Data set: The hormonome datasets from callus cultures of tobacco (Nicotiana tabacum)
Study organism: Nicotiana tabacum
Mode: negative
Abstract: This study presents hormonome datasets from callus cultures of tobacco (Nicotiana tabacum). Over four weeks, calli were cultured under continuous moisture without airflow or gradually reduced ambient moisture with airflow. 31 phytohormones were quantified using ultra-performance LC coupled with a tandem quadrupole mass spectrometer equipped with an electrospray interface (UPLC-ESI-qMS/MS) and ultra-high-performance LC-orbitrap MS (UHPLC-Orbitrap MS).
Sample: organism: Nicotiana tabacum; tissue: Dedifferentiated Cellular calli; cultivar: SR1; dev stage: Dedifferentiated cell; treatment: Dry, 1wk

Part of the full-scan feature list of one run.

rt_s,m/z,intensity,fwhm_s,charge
513,137.030,1.4e3,3,-
517,141.092,1.5e4,8,-
518,140.986,5.5e4,12,-
519,137.029,9.4e2,4,-
520,137.036,3.2e3,10,-
520,137.044,7.5e2,2,-
523,347.118,3.7e4,5,-
524,346.995,8.2e4,48,-
524,349.070,2.1e3,3,-
524,347.089,1.1e4,8,-
526,347.147,8.6e3,5,-
529,349.187,7.7e5,5,-
530,349.058,1.3e4,8,-
531,349.015,1.8e3,4,-
532,347.102,1.5e5,5,-
533,349.151,3.6e5,9,-
533,347.172,6.7e5,14,-
536,349.143,9.4e3,2,-
538,349.105,9.3e3,9,-
538,347.126,6.2e4,5,-
540,347.102,1.4e5,4,-
542,349.163,2.1e6,5,-
546,347.090,9.0e3,17,-
547,347.135,5.0e4,10,-
550,347.116,3.0e4,6,-
552,349.094,5.2e6,4,-
553,349.187,1.0e6,5,-
558,349.143,2.3e3,2,-
558,347.172,3.5e5,8,-
560,349.070,1.7e3,3,-
563,347.032,4.5e3,2,-
564,349.131,5.8e4,6,-
564,347.126,2.1e6,5,-
565,347.135,2.9e5,5,-
565,349.141,1.2e4,6,-
567,349.069,1.6e3,4,-
569,349.223,1.6e3,3,-
570,347.115,9.7e4,4,-
570,347.090,1.9e4,3,-
572,179.108,2.0e3,4,-
572,179.083,1.1e3,4,-
573,178.958,7.3e2,3,-
576,178.958,1.1e3,7,-
576,179.065,7.9e2,2,-
578,179.088,1.9e4,6,-
579,174.056,3.8e3,12,-
580,174.122,9.6e2,6,-
582,179.046,1.7e3,18,-
582,179.019,9.8e2,2,-
583,179.119,4.4e3,5,-
586,179.083,5.2e2,2,-
590,174.085,8.3e4,6,-
592,174.122,5.7e3,5,-
592,178.978,5.8e4,19,-
594,179.014,5.5e4,15,-
596,174.056,5.4e3,14,-
596,174.096,7.4e2,3,-
596,174.020,2.3e3,8,-
599,179.046,2.0e3,9,-
599,173.986,8.3e2,6,-
600,179.056,7.7e3,66,-
602,179.108,1.5e3,5,-
604,179.035,1.9e5,9,-
606,179.048,3.6e4,7,-
608,174.041,2.3e3,14,-
611,179.083,9.0e2,6,-
612,179.108,1.3e3,9,-
613,179.002,4.3e3,6,-
613,179.010,8.7e3,52,-
617,179.119,3.7e3,5,-
617,174.097,1.6e3,8,-
619,178.994,4.2e3,80,-
619,179.083,9.4e2,5,-
619,179.108,1.3e3,10,-
623,173.987,2.2e3,5,-
623,174.122,6.0e3,7,-
624,179.002,1.0e3,4,-
627,179.072,3.9e4,9,-
629,173.926,8.3e2,2,-
635,179.088,5.3e5,8,-
636,174.028,1.3e3,7,-
637,174.085,3.9e4,8,-
640,174.110,1.7e3,6,-
642,174.056,9.9e3,9,-
647,179.108,1.7e3,9,-
652,179.075,7.6e2,3,-
657,174.049,2.0e3,8,-
659,179.061,9.2e2,3,-
659,174.110,1.3e3,4,-
662,174.020,2.7e3,7,-
662,174.110,9.6e2,2,-
664,174.056,9.0e3,20,-
665,179.063,1.6e3,9,-
666,174.085,1.9e4,9,-
669,179.046,2.3e3,5,-
669,174.077,2.9e3,8,-
671,178.999,3.9e3,119,-
671,178.978,3.1e4,25,-
671,173.995,7.6e2,3,-
673,179.071,3.9e5,8,-
673,174.122,1.9e4,12,-
674,179.082,1.1e3,3,-
677,179.062,9.2e2,2,-
678,179.082,7.1e2,3,-
679,173.995,1.1e3,7,-
683,179.035,7.6e5,8,-
685,179.044,3.6e3,4,-
685,179.045,2.5e3,2,-
687,179.108,2.7e3,5,-
691,263.077,3.0e4,6,-
692,269.077,8.5e4,3,-
692,263.150,5.6e3,3,-
694,269.103,4.8e4,13,-
695,263.113,2.3e3,7,-
697,263.056,9.1e3,12,-
697,269.067,3.5e3,25,-
697,263.104,2.2e3,21,-
698,263.041,1.8e3,19,-
702,263.092,2.5e4,13,-
705,269.212,6.4e3,179,-
705,269.249,1.7e3,4,-
706,263.139,2.1e3,4,-
707,269.077,3.7e3,7,-
709,269.059,2.1e3,7,-
710,263.150,2.1e4,14,-
715,269.124,1.0e3,3,-
716,263.035,4.5e3,31,-
717,263.069,2.1e3,32,-
719,263.113,3.3e3,19,-
722,269.077,8.2e4,5,-
722,263.140,1.2e3,2,-
727,269.094,2.7e3,4,-
727,269.067,2.3e3,9,-
727,269.116,5.0e3,6,-
728,263.129,4.7e4,6,-
732,269.103,1.9e5,10,-
732,263.092,2.4e4,24,-
735,269.006,9.4e2,3,-
736,269.176,1.9e4,6,-
739,263.150,1.6e6,5,-
742,263.056,3.6e3,28,-
742,269.140,1.6e5,11,-
744,269.046,4.3e3,7,-
744,269.249,1.4e3,2,-
744,262.976,3.1e3,11,-
746,263.104,6.4e3,7,-
747,263.069,2.0e3,7,-
748,269.067,2.5e3,14,-
749,269.151,2.6e3,5,-
751,269.249,1.5e3,4,-
752,263.069,1.4e3,5,-
754,269.249,1.7e3,4,-
756,263.093,1.4e5,5,-
759,263.077,4.1e4,12,-
761,269.151,2.6e3,2,-
762,263.035,2.5e3,3,-
762,263.069,1.9e3,8,-
763,269.151,2.5e3,2,-
763,269.059,2.0e3,7,-
763,269.249,1.6e3,2,-
765,269.006,1.6e3,5,-
769,262.976,1.6e3,3,-
769,269.249,1.1e3,3,-
769,263.069,1.6e3,6,-
772,263.129,4.1e4,5,-
774,269.176,1.4e4,10,-
775,263.069,7.8e2,2,-
776,263.077,4.5e4,6,-
777,269.130,4.1e4,5,-
778,269.103,4.5e4,8,-
778,263.165,1.0e4,5,-
780,263.069,2.6e3,9,-
784,269.166,9.8e5,5,-
786,269.175,1.5e4,7,-
787,269.078,3.4e3,5,-
787,269.119,2.7e3,5,-
787,263.129,1.5e6,5,-
787,269.025,4.1e3,6,-
789,269.046,5.0e3,5,-
790,263.025,2.9e3,5,-
792,263.106,3.4e3,10,-
794,263.035,2.2e3,5,-
794,269.067,2.3e3,15,-
795,269.059,1.3e3,4,-
795,263.165,1.7e3,3,-
796,263.069,1.3e3,4,-
796,268.999,4.7e4,6,-
799,263.069,1.5e3,4,-
803,262.935,1.1e3,2,-
803,269.006,1.1e3,2,-
805,269.176,1.7e4,7,-
805,269.159,3.3e3,7,-
805,263.069,1.4e3,7,-
810,262.976,9.7e2,2,-
811,268.999,2.2e4,7,-
812,263.069,1.2e3,4,-
814,269.067,2.0e3,4,-
815,262.935,1.4e3,3,-
816,263.069,1.4e3,4,-
817,263.035,1.8e3,10,-
